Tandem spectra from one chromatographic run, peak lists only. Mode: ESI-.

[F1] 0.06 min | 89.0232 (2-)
intense (>30%): 89.0232. moderate (5-30%): 59.0126. faint (<5%): 52.2732; 53.0603; 62.6789; 66.6052; 78.2938.

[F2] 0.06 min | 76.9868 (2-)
intense (>30%): 59.9841. moderate (5-30%): 76.9869.

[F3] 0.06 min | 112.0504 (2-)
intense (>30%): 112.0505. faint (<5%): 51.3088; 52.9037; 56.9348; 63.1570; 63.9723; 69.8101; 78.4015; 94.0728; 105.0049; 129.7178.

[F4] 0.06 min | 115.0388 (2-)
intense (>30%): 71.0490; 97.0282; 115.0388. moderate (5-30%): 50.6102; 55.2786; 59.0126; 86.0230; 102.4159.

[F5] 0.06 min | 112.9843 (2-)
intense (>30%): 68.9945. moderate (5-30%): 112.9847.

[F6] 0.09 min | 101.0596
intense (>30%): 101.0596. moderate (5-30%): 57.0083; 72.9386.

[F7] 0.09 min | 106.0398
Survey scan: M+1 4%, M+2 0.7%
intense (>30%): 106.0399. moderate (5-30%): 64.0180; 65.0133. faint (<5%): 64.6242.

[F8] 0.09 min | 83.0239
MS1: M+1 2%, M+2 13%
intense (>30%): 83.0239. faint (<5%): 59.3006; 61.4643.

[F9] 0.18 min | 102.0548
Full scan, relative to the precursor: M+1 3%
intense (>30%): 102.0549. moderate (5-30%): 53.1539; 73.0281; 78.6018.

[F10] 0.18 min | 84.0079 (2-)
intense (>30%): 62.7926; 72.5864.

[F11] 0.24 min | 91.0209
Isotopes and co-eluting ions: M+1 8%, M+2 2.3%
intense (>30%): 74.9896. moderate (5-30%): 59.9661; 75.9612; 91.0211. faint (<5%): 59.0126.

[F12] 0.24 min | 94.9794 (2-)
intense (>30%): 76.9688. moderate (5-30%): 94.9795.

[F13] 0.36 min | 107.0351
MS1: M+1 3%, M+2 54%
intense (>30%): 65.0133; 107.0353. moderate (5-30%): 66.0085. faint (<5%): 66.0168.

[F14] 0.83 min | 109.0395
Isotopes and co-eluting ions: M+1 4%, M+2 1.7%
intense (>30%): 67.0289. moderate (5-30%): 58.0286; 82.0289; 109.0398.

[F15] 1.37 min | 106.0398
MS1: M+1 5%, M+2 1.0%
intense (>30%): 106.0399. moderate (5-30%): 64.0180; 65.0133. faint (<5%): 78.0441.

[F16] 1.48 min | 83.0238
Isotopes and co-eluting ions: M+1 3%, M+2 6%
intense (>30%): 83.0239. moderate (5-30%): 50.9881; 62.9888.

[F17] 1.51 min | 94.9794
intense (>30%): 76.9688. moderate (5-30%): 94.9795.

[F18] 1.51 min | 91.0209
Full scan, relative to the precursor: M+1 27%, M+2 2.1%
intense (>30%): 74.9896. moderate (5-30%): 50.0023; 59.9661; 75.9611; 91.0210.

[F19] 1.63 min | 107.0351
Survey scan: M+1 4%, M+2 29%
intense (>30%): 65.0133; 107.0352. moderate (5-30%): 66.0085.

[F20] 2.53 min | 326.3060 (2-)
intense (>30%): 326.3064. moderate (5-30%): 213.0916; 324.2906. faint (<5%): 64.0562; 64.3535; 65.4006; 76.9045; 93.6995; 115.4428; 119.0488; 142.5703; 183.0110; 184.0148; 186.8942; 187.0011; 187.3754; 267.2701; 282.2809; 296.2952; 301.0608; 308.2962.

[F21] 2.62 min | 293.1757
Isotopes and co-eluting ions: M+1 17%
intense (>30%): 221.1542; 236.1051; 293.1762. moderate (5-30%): 71.0127; 148.0519; 177.0911; 193.1592; 205.1227; 220.1464. faint (<5%): 249.1847.

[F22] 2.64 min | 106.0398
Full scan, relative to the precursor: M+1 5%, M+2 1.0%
intense (>30%): 106.0399. moderate (5-30%): 64.0180; 65.0132. faint (<5%): 52.9634; 63.9159; 73.9632; 103.0910.

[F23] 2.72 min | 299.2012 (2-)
intense (>30%): 299.2015. faint (<5%): 71.6618; 82.1676; 113.5912; 159.6983; 216.0115; 216.0370; 297.2642.

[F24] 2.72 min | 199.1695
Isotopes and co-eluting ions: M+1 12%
intense (>30%): 199.1697. faint (<5%): 89.8825; 158.1303; 174.1609.

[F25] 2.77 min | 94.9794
intense (>30%): 76.9688. moderate (5-30%): 94.9794.

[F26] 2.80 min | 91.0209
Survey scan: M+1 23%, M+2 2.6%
intense (>30%): 74.9896. moderate (5-30%): 50.0024; 59.9662; 75.9610; 91.0209.

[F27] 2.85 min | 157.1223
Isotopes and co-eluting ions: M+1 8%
intense (>30%): 157.1225. faint (<5%): 56.7733; 64.6476; 111.7124; 133.8883.

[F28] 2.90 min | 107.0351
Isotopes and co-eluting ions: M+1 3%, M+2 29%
intense (>30%): 65.0133; 107.0352. moderate (5-30%): 66.0085.

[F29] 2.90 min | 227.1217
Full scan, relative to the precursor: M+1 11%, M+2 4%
intense (>30%): 86.0600; 227.1221. moderate (5-30%): 93.0334; 121.0284; 215.1134. faint (<5%): 215.0874.

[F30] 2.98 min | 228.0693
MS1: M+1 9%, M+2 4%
intense (>30%): 79.9562; 228.0696. faint (<5%): 80.9639; 94.9796; 106.9795; 120.0808; 215.0633; 215.0891.

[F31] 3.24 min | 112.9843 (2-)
intense (>30%): 68.9945. faint (<5%): 112.9844.

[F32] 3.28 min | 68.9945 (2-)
intense (>30%): 68.9945.

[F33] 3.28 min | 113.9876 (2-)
intense (>30%): 68.9945; 69.9979. moderate (5-30%): 113.9880.

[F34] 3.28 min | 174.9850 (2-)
intense (>30%): 68.9945; 112.9847; 148.0509. moderate (5-30%): 51.7370; 55.7423; 57.4969; 62.4754; 64.0893; 92.5889; 95.7373; 96.9758; 123.9016; 186.0760.

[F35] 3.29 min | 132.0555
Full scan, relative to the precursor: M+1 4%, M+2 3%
intense (>30%): 61.0922; 67.0289; 91.0289; 132.0557. moderate (5-30%): 116.9435.

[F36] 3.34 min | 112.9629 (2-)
intense (>30%): 68.9945.

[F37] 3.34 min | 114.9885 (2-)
intense (>30%): 68.9945. faint (<5%): 69.9980.

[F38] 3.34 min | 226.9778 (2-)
intense (>30%): 68.9945; 112.9844. moderate (5-30%): 215.1191. faint (<5%): 215.0938.

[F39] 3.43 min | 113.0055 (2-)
intense (>30%): 68.9945.

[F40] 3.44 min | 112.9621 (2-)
intense (>30%): 68.9945.

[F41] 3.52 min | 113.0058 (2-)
intense (>30%): 68.9945.

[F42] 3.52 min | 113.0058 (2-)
intense (>30%): 68.9945.

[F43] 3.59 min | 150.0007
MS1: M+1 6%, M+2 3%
intense (>30%): 150.0010. faint (<5%): 67.0290; 75.8834; 91.0284; 108.0557; 109.0394; 122.0061; 137.9163; 144.1833.

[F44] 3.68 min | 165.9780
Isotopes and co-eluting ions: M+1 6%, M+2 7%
intense (>30%): 165.9781. moderate (5-30%): 57.9745; 79.9561; 134.0059. faint (<5%): 63.9435; 102.0339.

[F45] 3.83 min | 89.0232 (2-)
intense (>30%): 56.5690; 58.8241; 68.3701; 89.0234; 92.4332; 93.7327; 94.9998.

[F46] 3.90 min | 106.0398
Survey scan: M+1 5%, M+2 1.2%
intense (>30%): 106.0399. moderate (5-30%): 64.0180; 65.0133. faint (<5%): 88.3855.

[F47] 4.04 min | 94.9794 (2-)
intense (>30%): 76.9688. moderate (5-30%): 94.9795.

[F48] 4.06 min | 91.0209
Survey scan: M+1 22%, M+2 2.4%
intense (>30%): 74.9896. moderate (5-30%): 50.0024; 59.9662; 75.9609; 91.0207. faint (<5%): 65.9023.

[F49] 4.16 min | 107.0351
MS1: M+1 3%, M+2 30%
intense (>30%): 65.0133; 107.0353. moderate (5-30%): 66.0085.

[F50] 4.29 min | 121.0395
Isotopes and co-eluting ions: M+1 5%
intense (>30%): 60.0757; 121.0404.

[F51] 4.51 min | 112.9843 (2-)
intense (>30%): 68.9945. faint (<5%): 112.9847.

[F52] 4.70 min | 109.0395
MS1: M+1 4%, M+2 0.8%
intense (>30%): 67.0291; 109.0396. moderate (5-30%): 58.0286; 68.0128; 82.0286.

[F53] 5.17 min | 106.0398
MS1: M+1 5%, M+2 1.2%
intense (>30%): 106.0399. moderate (5-30%): 64.0180; 65.0133. faint (<5%): 50.4179; 67.3413; 79.6090.

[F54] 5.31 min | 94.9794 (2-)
intense (>30%): 76.9688. moderate (5-30%): 94.9794.

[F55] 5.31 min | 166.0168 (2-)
intense (>30%): 79.9562; 166.0170. faint (<5%): 80.9640.

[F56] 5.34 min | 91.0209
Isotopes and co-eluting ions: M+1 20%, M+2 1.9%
intense (>30%): 74.9896. moderate (5-30%): 50.0025; 59.9661; 91.0209. faint (<5%): 75.9612.

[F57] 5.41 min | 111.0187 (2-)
intense (>30%): 111.0189. moderate (5-30%): 51.3094; 88.3866; 94.8827; 94.8919; 117.1907; 117.4824.

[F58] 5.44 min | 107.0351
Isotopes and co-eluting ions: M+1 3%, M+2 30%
intense (>30%): 65.0133; 107.0352. moderate (5-30%): 66.0085.

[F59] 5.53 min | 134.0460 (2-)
intense (>30%): 107.0351; 134.0461. moderate (5-30%): 92.0242. faint (<5%): 56.5658; 58.0225; 65.0133; 68.5126; 71.7089; 72.7462; 77.1613.

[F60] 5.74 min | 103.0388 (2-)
intense (>30%): 57.0334; 103.0389. moderate (5-30%): 80.7873; 93.8389; 113.4419; 115.4452; 122.9872.

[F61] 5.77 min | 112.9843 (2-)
intense (>30%): 68.9945. faint (<5%): 50.1722; 69.8628; 112.9845; 125.0114.

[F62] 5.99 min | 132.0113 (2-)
intense (>30%): 53.8717; 67.0289; 88.1895; 88.3858; 91.0289; 105.0450.

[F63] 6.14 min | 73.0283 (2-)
intense (>30%): 73.0283. faint (<5%): 52.7362; 54.5928; 57.4719; 59.0103; 59.6253; 60.1906; 61.0866; 61.7202; 62.8323; 63.1510; 65.7914; 69.7687; 70.7646; 77.4421; 78.7981; 79.8005; 81.1442; 82.5622; 83.0034; 86.7204; 88.5416.

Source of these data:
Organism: Mus musculus
Acquired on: Thermo Q Exactive HF hybrid Orbitrap
Study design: Neonatal mice were made hyperglycemic with streptozotocin to model phase I retinopathy of prematurity, and retinas at postnatal day 10 were compared with vehicle-injected controls. The study asks how hyperglycemia changes retinal amino acid and metabolite profiles.
Extract: 80% methanol
Time: postnatal day 10
Treatment: vehicle (PBS)
Strain: C57BL/6J
Material: Retina
Health: normal control
Method: HILIC; SeQuant ZIC-pHILIC (150 x 2.1mm, 5um)
Project: Postnatal hyperglycemia alters amino acid profile in retinas
